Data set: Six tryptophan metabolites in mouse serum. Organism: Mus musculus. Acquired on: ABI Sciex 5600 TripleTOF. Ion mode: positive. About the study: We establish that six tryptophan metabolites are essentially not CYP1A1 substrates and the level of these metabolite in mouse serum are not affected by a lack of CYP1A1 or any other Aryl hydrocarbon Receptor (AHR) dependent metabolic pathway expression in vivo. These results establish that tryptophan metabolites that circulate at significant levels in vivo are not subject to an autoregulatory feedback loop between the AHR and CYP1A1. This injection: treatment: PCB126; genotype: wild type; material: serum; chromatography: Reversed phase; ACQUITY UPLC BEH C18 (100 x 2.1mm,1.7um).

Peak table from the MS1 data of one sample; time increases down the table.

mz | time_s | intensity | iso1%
272.6664 | 879 | 4.6e3 | -
502.2902 | 879 | 4.4e3 | -
624.2810 | 879 | 2.6e3 | -
447.3097 | 879 | 2.4e3 | -
551.3141 | 882 | 1.5e4 | -
811.4899 | 882 | 1.4e4 | -
625.4554 | 882 | 1.2e4 | -
280.6552 | 882 | 1.1e4 | 27
805.0102 | 882 | 4.5e3 | -
273.1675 | 882 | 2.9e3 | -
572.3710 | 884 | 1.9e4 | -
480.3440 | 884 | 1.4e4 | -
482.3596 | 886 | 1.1e5 | -
504.3433 | 886 | 1.9e4 | 19
905.5546 | 886 | 3.3e3 | -
780.5535 | 889 | 1.6e4 | -
878.5437 | 889 | 4.5e3 | -
803.5372 | 889 | 2.6e3 | -
900.5238 | 889 | 2.3e3 | -
580.3598 | 893 | 2.6e3 | -
716.4487 | 893 | 2.5e3 | -
902.5376 | 896 | 4.4e3 | -
570.3526 | 898 | 1.8e4 | 31
812.5438 | 898 | 4.2e3 | -
717.5552 | 898 | 2.5e3 | -
548.3706 | 901 | 1.1e5 | 31
731.5409 | 901 | 4.4e3 | -
284.2944 | 901 | 3.3e3 | -
816.5736 | 901 | 2.4e3 | -
510.3554 | 903 | 2.8e5 | 28
508.3757 | 903 | 4.2e4 | 31
532.3375 | 903 | 3.3e4 | 30
530.3591 | 903 | 5.2e3 | -
594.3764 | 903 | 2.5e3 | -
686.4222 | 903 | 2.2e3 | -
590.3818 | 905 | 2.9e4 | 35
612.3645 | 905 | 4.2e3 | -
652.4183 | 905 | 3.4e3 | -
793.5580 | 912 | 5.4e3 | -
729.5903 | 912 | 4.5e3 | -
825.5571 | 912 | 3.0e3 | -
432.2518 | 912 | 2.4e3 | -
730.5382 | 915 | 1.2e4 | -
896.5418 | 915 | 3.2e3 | -
903.5419 | 915 | 2.9e3 | 81
704.4490 | 915 | 2.2e3 | 45
570.2827 | 917 | 3.0e3 | 22
894.5986 | 917 | 2.8e3 | 77
536.3708 | 920 | 1.8e4 | 32
788.5403 | 920 | 2.7e3 | -
502.3755 | 920 | 2.5e3 | -
752.5191 | 920 | 2.3e3 | -
814.5381 | 920 | 2.2e3 | -
666.4340 | 922 | 6.9e3 | -
754.5371 | 922 | 3.1e3 | -
829.0539 | 922 | 2.8e3 | -
429.3720 | 922 | 2.8e3 | -
608.3892 | 922 | 2.7e3 | -
815.5502 | 922 | 2.5e3 | 63
816.5706 | 922 | 2.5e3 | -
845.5294 | 922 | 2.3e3 | -
828.5510 | 924 | 8.4e4 | 56
283.2628 | 924 | 2.4e4 | 22
804.5510 | 924 | 1.3e4 | -
265.2522 | 924 | 1.2e4 | 21
608.4643 | 924 | 8.7e3 | 41
792.5576 | 924 | 8.5e3 | -
277.2168 | 924 | 7.0e3 | -
675.5424 | 924 | 6.7e3 | -
878.5668 | 924 | 5.0e3 | -
380.2096 | 924 | 4.9e3 | -
846.5452 | 924 | 3.8e3 | 44
888.5564 | 924 | 3.1e3 | -
766.5433 | 924 | 2.5e3 | -
730.5902 | 924 | 2.5e3 | -
879.5572 | 927 | 3.8e3 | 60
800.5779 | 927 | 2.4e3 | -
430.7454 | 927 | 2.3e3 | -
664.4181 | 929 | 2.7e3 | -
524.3709 | 931 | 8.2e5 | 30
546.3531 | 931 | 6.9e4 | 31
482.3239 | 931 | 1.5e4 | 30
281.6633 | 931 | 6.2e3 | -
693.9312 | 931 | 2.7e3 | -
676.5467 | 934 | 4.2e3 | -
769.5549 | 934 | 3.2e3 | -
718.4621 | 934 | 2.3e3 | -
836.5332 | 936 | 3.0e3 | -
866.5670 | 936 | 2.6e3 | -
371.2631 | 936 | 2.3e3 | -
677.4528 | 939 | 3.7e3 | -
622.4091 | 939 | 3.1e3 | -
678.4344 | 939 | 3.0e3 | -
879.5716 | 939 | 2.3e3 | -
810.5842 | 941 | 6.4e3 | -
868.5302 | 941 | 3.8e3 | -
774.5645 | 941 | 3.6e3 | -
838.5581 | 941 | 3.5e3 | -
759.5652 | 941 | 2.9e3 | -
768.5547 | 941 | 2.7e3 | -
849.5649 | 941 | 2.6e3 | -
805.0111 | 941 | 2.6e3 | -
662.4355 | 941 | 2.4e3 | -
896.5279 | 941 | 2.3e3 | -
782.5693 | 943 | 8.7e4 | 48
422.7620 | 943 | 7.7e3 | 64
822.5565 | 943 | 6.1e3 | 63
431.7488 | 943 | 5.1e3 | 81
818.5736 | 943 | 4.1e3 | -
778.5367 | 943 | 3.8e3 | -
878.5359 | 943 | 3.7e3 | -
794.5659 | 943 | 3.4e3 | 55
826.0435 | 943 | 3.1e3 | -
814.5609 | 943 | 3.1e3 | -
798.5604 | 943 | 2.7e3 | -
772.5506 | 946 | 5.0e3 | 38
432.7469 | 946 | 3.9e3 | 51
336.3253 | 946 | 3.2e3 | -
850.5771 | 946 | 3.0e3 | -
429.3194 | 946 | 2.9e3 | -
479.3324 | 946 | 2.8e3 | -
310.3094 | 946 | 2.6e3 | 33
834.5895 | 948 | 6.1e3 | -
785.5774 | 948 | 4.5e3 | -
834.5327 | 948 | 3.8e3 | 86
817.5608 | 948 | 3.4e3 | 74
783.0324 | 948 | 2.7e3 | -
729.5853 | 948 | 2.6e3 | -
855.5588 | 948 | 2.4e3 | -
430.7501 | 948 | 2.2e3 | -
550.3868 | 950 | 1.1e4 | -
825.5389 | 950 | 2.8e3 | -
806.6458 | 950 | 2.5e3 | -
385.2934 | 950 | 2.3e3 | -
693.4305 | 953 | 7.2e3 | -
909.6700 | 953 | 5.8e3 | 72
524.3705 | 955 | 3.5e6 | 27
546.3531 | 955 | 1.5e5 | 32
482.3240 | 955 | 6.1e4 | -
522.7100 | 955 | 2.1e4 | -
552.3317 | 955 | 1.8e4 | 63
543.3451 | 955 | 1.4e4 | -
814.0151 | 955 | 1.4e4 | -
281.6628 | 955 | 9.4e3 | -
805.0246 | 955 | 9.1e3 | 40
506.3596 | 955 | 8.7e3 | -
290.6502 | 955 | 7.8e3 | 32
555.3524 | 955 | 5.9e3 | -
797.5400 | 955 | 4.2e3 | 93
806.0166 | 955 | 3.9e3 | -
504.3059 | 955 | 3.1e3 | -
312.1626 | 955 | 2.3e3 | -
311.1632 | 958 | 4.8e3 | -
946.1318 | 958 | 3.9e3 | -
818.5927 | 960 | 5.4e3 | -
693.9299 | 960 | 4.7e3 | -
684.4432 | 960 | 4.1e3 | 63
502.4964 | 960 | 4.1e3 | -
847.5456 | 962 | 3.1e3 | -
343.2859 | 965 | 3.0e4 | 40
809.5792 | 965 | 2.6e4 | -
784.5758 | 965 | 1.5e4 | -
835.5275 | 965 | 5.1e3 | -
352.2914 | 965 | 3.5e3 | 42
371.7680 | 965 | 2.4e3 | -
807.5728 | 967 | 7.8e5 | -
703.5745 | 967 | 1.4e5 | 45
415.2730 | 967 | 3.5e3 | -
704.4509 | 967 | 3.1e3 | -
400.7645 | 967 | 3.0e3 | -
818.0699 | 967 | 2.7e3 | -
401.2670 | 967 | 2.6e3 | -
774.0481 | 967 | 2.2e3 | -
806.5694 | 969 | 8.6e5 | -
725.5562 | 969 | 1.2e4 | 50
823.5628 | 969 | 4.8e3 | -
794.5683 | 969 | 3.1e3 | 38
720.5735 | 969 | 2.9e3 | -
303.2317 | 972 | 5.0e4 | 20
796.5132 | 972 | 3.6e3 | -
648.4260 | 972 | 2.4e3 | -
550.3865 | 974 | 1.3e5 | 35
572.3674 | 974 | 1.2e4 | -
792.5638 | 974 | 7.3e3 | -
508.3410 | 974 | 5.4e3 | -
822.5374 | 974 | 3.1e3 | -
836.5305 | 974 | 2.4e3 | -
423.7643 | 974 | 2.3e3 | -
888.5563 | 974 | 2.3e3 | -
804.0008 | 977 | 6.2e3 | -
768.5569 | 977 | 3.7e3 | -
352.3210 | 977 | 3.3e3 | -
771.5730 | 977 | 3.0e3 | -
838.5550 | 977 | 2.8e3 | -
432.7487 | 979 | 4.3e3 | -
371.2663 | 979 | 3.0e3 | -
878.5423 | 979 | 2.7e3 | -
676.4469 | 979 | 2.5e3 | -
727.5675 | 979 | 2.3e3 | -
757.5575 | 981 | 1.3e4 | -
414.7723 | 981 | 4.4e3 | -
337.2726 | 981 | 2.7e3 | -
836.0338 | 981 | 2.7e3 | -
783.0332 | 981 | 2.4e3 | 74
790.5584 | 984 | 1.8e4 | 56
719.5687 | 984 | 5.0e3 | -
817.5610 | 984 | 4.8e3 | -
804.0115 | 984 | 4.0e3 | -
825.5452 | 984 | 3.7e3 | 118
811.5841 | 984 | 2.3e3 | -
732.4448 | 984 | 2.2e3 | -
808.5759 | 986 | 1.6e5 | -
828.5514 | 986 | 9.6e4 | 53
279.2319 | 986 | 6.7e4 | 19
772.5481 | 986 | 6.3e3 | 62
335.1507 | 986 | 6.2e3 | -
834.5304 | 986 | 5.1e3 | 95
778.5354 | 986 | 4.3e3 | 71
824.5676 | 986 | 4.2e3 | -
261.2204 | 986 | 3.1e3 | -
707.5358 | 986 | 2.9e3 | -
769.5583 | 986 | 2.7e3 | -
622.4035 | 986 | 2.6e3 | -
886.5086 | 986 | 2.4e3 | 73
422.7615 | 988 | 8.9e3 | 34
704.4468 | 988 | 4.7e3 | -
844.5290 | 988 | 4.2e3 | -
835.5346 | 988 | 4.0e3 | -
552.4022 | 988 | 3.7e3 | -
430.7475 | 988 | 3.1e3 | -
508.3741 | 988 | 2.3e3 | -
822.5602 | 991 | 7.3e3 | -
896.5394 | 991 | 3.8e3 | -
829.0548 | 991 | 3.6e3 | -
792.5550 | 991 | 3.3e3 | -
805.0103 | 991 | 2.9e3 | -
553.4067 | 991 | 2.3e3 | -
848.5562 | 993 | 4.0e3 | -
431.7483 | 996 | 5.8e3 | 70
706.5366 | 996 | 4.5e3 | -
818.0554 | 996 | 2.8e3 | 49
510.3909 | 998 | 2.3e4 | -
478.3284 | 998 | 8.3e3 | 40
469.3465 | 998 | 2.6e3 | -
852.5429 | 1000 | 2.2e3 | -
355.2838 | 1003 | 3.8e4 | 9
538.3860 | 1003 | 1.7e4 | 32
377.2657 | 1003 | 1.5e4 | 21
337.2734 | 1003 | 1.1e4 | -
650.4375 | 1003 | 1.1e4 | 43
263.2367 | 1003 | 1.1e4 | -
372.3104 | 1003 | 4.1e3 | -
846.5378 | 1003 | 3.6e3 | -
599.8990 | 1003 | 2.6e3 | -
804.0151 | 1005 | 4.2e3 | -
672.4212 | 1005 | 3.9e3 | -
813.5487 | 1005 | 2.5e3 | -
818.5625 | 1007 | 2.6e3 | -
560.3680 | 1007 | 2.4e3 | -
801.5806 | 1010 | 2.3e3 | -
830.5622 | 1012 | 2.1e4 | 36
367.1889 | 1012 | 7.9e3 | 20
870.5486 | 1012 | 4.2e3 | 45
896.5420 | 1012 | 4.0e3 | -
838.5543 | 1012 | 3.0e3 | -
835.5940 | 1012 | 2.8e3 | -
229.2155 | 1012 | 2.8e3 | -
482.4048 | 1015 | 3.6e3 | -
443.3333 | 1017 | 4.2e3 | -
399.3072 | 1017 | 3.5e3 | 33
394.3519 | 1017 | 2.6e3 | -
438.3789 | 1019 | 4.3e3 | -
846.5485 | 1022 | 3.1e3 | 61
538.3858 | 1026 | 1.1e5 | 36
496.3391 | 1026 | 3.7e3 | -
317.2467 | 1026 | 3.3e3 | -
560.3673 | 1029 | 1.5e4 | 32
256.2628 | 1031 | 5.4e3 | -
359.3149 | 1031 | 2.5e3 | 23
823.5510 | 1036 | 2.4e3 | -
329.2473 | 1038 | 2.4e5 | 25
832.5844 | 1038 | 4.4e4 | 51
732.5531 | 1038 | 3.3e4 | 52
311.2367 | 1038 | 1.3e4 | 26
854.5660 | 1038 | 1.2e4 | 49
385.1667 | 1038 | 1.1e4 | -
387.1632 | 1038 | 4.9e3 | -
305.2471 | 1038 | 4.4e3 | -
711.5410 | 1038 | 4.1e3 | 68
367.1942 | 1038 | 3.1e3 | -
822.5981 | 1038 | 3.0e3 | -
689.5586 | 1041 | 1.7e4 | 55
397.3826 | 1041 | 3.3e3 | -
800.5758 | 1041 | 2.9e3 | -
802.5356 | 1045 | 4.2e4 | 50
255.2320 | 1045 | 4.2e4 | 23
237.2213 | 1045 | 2.9e4 | 20
352.1782 | 1045 | 7.3e3 | 24
219.2106 | 1045 | 5.2e3 | -
623.5013 | 1045 | 4.7e3 | 39
823.5671 | 1045 | 3.2e3 | -
311.1513 | 1045 | 3.2e3 | -
409.7538 | 1045 | 2.9e3 | -
780.5536 | 1048 | 1.7e5 | -
764.5226 | 1048 | 2.3e4 | 54
336.2782 | 1048 | 5.1e3 | 46
786.5049 | 1048 | 3.2e3 | 50
643.2845 | 1055 | 3.1e3 | 41
621.3032 | 1057 | 4.3e3 | -
781.5568 | 1060 | 1.5e5 | -
531.2748 | 1062 | 3.3e3 | 37
269.2261 | 1064 | 6.3e3 | 19
580.4340 | 1064 | 3.3e3 | 46
827.5392 | 1069 | 4.7e3 | -
305.2473 | 1072 | 6.5e4 | 30
603.2927 | 1072 | 6.4e3 | 34
287.2366 | 1072 | 6.2e3 | 19
361.1670 | 1072 | 4.9e3 | 29
282.2787 | 1072 | 2.8e3 | -
552.4019 | 1081 | 1.1e4 | 31
822.5552 | 1083 | 4.6e3 | -
774.5628 | 1083 | 2.7e3 | -
637.3058 | 1093 | 7.1e3 | -
659.2872 | 1095 | 4.2e3 | -
804.5523 | 1098 | 1.4e5 | 43
281.2476 | 1098 | 1.1e5 | 20
701.5589 | 1098 | 5.9e4 | 47
263.2368 | 1098 | 5.8e4 | 22
723.5416 | 1098 | 2.1e4 | 42
337.1672 | 1098 | 2.0e4 | 24
790.5558 | 1098 | 1.9e4 | 49
830.5681 | 1098 | 1.9e4 | 43
754.5363 | 1098 | 1.5e4 | 46
826.5360 | 1098 | 9.2e3 | -
812.5395 | 1098 | 9.0e3 | 52
245.2265 | 1098 | 8.9e3 | 20
429.3728 | 1098 | 8.8e3 | 35
852.5517 | 1098 | 8.6e3 | 47
770.5694 | 1098 | 5.1e3 | 47
705.5903 | 1098 | 4.6e3 | 47
383.3673 | 1098 | 4.4e3 | 40
872.5494 | 1098 | 4.2e3 | 42
816.5741 | 1098 | 4.1e3 | 52
614.4001 | 1098 | 4.0e3 | -
367.3359 | 1098 | 3.2e3 | 37
779.5388 | 1098 | 3.0e3 | -
335.1672 | 1098 | 2.8e3 | -
840.5729 | 1098 | 2.6e3 | 56
211.1689 | 1098 | 2.6e3 | -
319.1941 | 1098 | 2.5e3 | -
574.3831 | 1098 | 2.3e3 | 52
279.2318 | 1098 | 2.2e3 | -
758.5693 | 1100 | 3.9e4 | 50
818.5878 | 1100 | 5.4e3 | -
848.5666 | 1100 | 4.5e3 | 45
794.5681 | 1100 | 4.5e3 | 37
766.5299 | 1100 | 4.0e3 | 43
717.5905 | 1100 | 3.0e3 | 29
799.5620 | 1100 | 2.5e3 | -
820.5286 | 1100 | 2.2e3 | -
331.2633 | 1102 | 4.5e4 | 25
342.2780 | 1102 | 1.0e4 | 43
313.2730 | 1102 | 8.1e3 | -
798.5612 | 1102 | 2.9e3 | -
606.4479 | 1102 | 2.6e3 | 56
357.2996 | 1107 | 6.8e3 | 25
457.3490 | 1112 | 2.2e3 | 30
452.3945 | 1112 | 2.2e3 | -
478.3288 | 1114 | 5.1e3 | 27
738.5082 | 1117 | 2.4e3 | -
730.5380 | 1121 | 2.6e3 | -
552.4021 | 1124 | 9.5e4 | 36
574.3841 | 1124 | 1.2e4 | 43
783.5727 | 1126 | 3.6e5 | -
419.7488 | 1129 | 2.8e3 | -
846.5436 | 1129 | 2.3e3 | -
782.5694 | 1133 | 3.3e5 | -
402.7729 | 1133 | 2.5e3 | 73
410.7621 | 1138 | 6.6e3 | 57
805.0537 | 1138 | 2.8e3 | -
778.5370 | 1140 | 5.4e3 | -
784.5763 | 1143 | 5.0e4 | 18
756.5541 | 1143 | 2.3e4 | 55
339.2892 | 1143 | 9.8e3 | 24
792.5724 | 1143 | 5.1e3 | 55
819.5916 | 1143 | 3.0e3 | -
357.2998 | 1145 | 3.4e4 | 23
379.2820 | 1145 | 1.1e4 | 21
744.5543 | 1145 | 9.3e3 | 51
265.2521 | 1145 | 3.8e3 | 17
766.5742 | 1145 | 2.2e3 | 53
578.4174 | 1150 | 5.5e3 | 35
369.3517 | 1155 | 3.9e4 | 34
241.8838 | 1171 | 5.5e3 | 24
122.9635 | 1178 | 1.4e4 | 9
82.9963 | 1178 | 4.9e3 | -
81.9368 | 1178 | 2.9e3 | -
408.7875 | 1181 | 3.8e3 | -
287.8890 | 1181 | 2.4e3 | 18
246.8621 | 1183 | 3.7e3 | -
